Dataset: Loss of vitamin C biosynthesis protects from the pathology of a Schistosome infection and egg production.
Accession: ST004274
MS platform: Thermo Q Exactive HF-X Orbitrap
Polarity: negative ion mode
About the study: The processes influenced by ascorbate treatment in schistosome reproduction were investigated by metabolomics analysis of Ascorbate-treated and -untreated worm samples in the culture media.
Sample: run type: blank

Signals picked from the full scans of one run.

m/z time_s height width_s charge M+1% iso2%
128.942 183 6.7e4 7 - - -
271.228 183 6.5e4 22 - - -
310.174 183 5.7e4 6 - - -
180.926 183 4.7e4 7 - - -
111.020 184 6.9e5 6 - - -
138.987 184 4.1e5 51 - - -
156.998 184 3.9e5 17 - - -
79.957 184 2.9e5 5 - - -
162.960 184 1.3e5 9 - - -
178.963 184 1.2e5 10 - - -
111.937 184 1.1e5 39 - - -
156.067 184 8.3e4 28 - - -
115.940 184 8.1e4 14 - - -
174.012 184 7.5e4 7 - - -
238.994 184 7.5e4 17 - - -
248.054 184 6.5e4 25 - - -
124.003 184 5.4e4 10 - - -
72.009 186 9.4e4 45 - - -
125.061 186 8.7e4 10 - - -
173.093 186 8.3e4 8 - - -
154.037 186 7.1e4 11 - - -
100.004 187 1.0e5 16 - - -
151.061 187 8.7e4 34 - - -
184.002 188 8.8e4 18 - - -
151.903 188 7.4e4 26 - - -
196.065 189 3.0e5 22 - - -
352.929 189 2.2e5 14 - - -
135.047 189 1.6e5 10 - - -
101.062 189 1.5e5 7 - - -
142.025 189 1.3e5 6 - - -
274.120 189 1.1e5 21 - - -
135.048 189 1.1e5 6 - - -
164.984 189 6.4e4 6 - - -
88.049 189 5.6e4 14 - - -
140.986 190 1.8e5 26 - - -
272.098 190 1.5e5 13 - - -
257.968 190 1.2e5 36 - - -
586.118 190 1.0e5 16 - - -
234.922 190 9.8e4 11 - - -
116.962 190 8.8e4 31 - - -
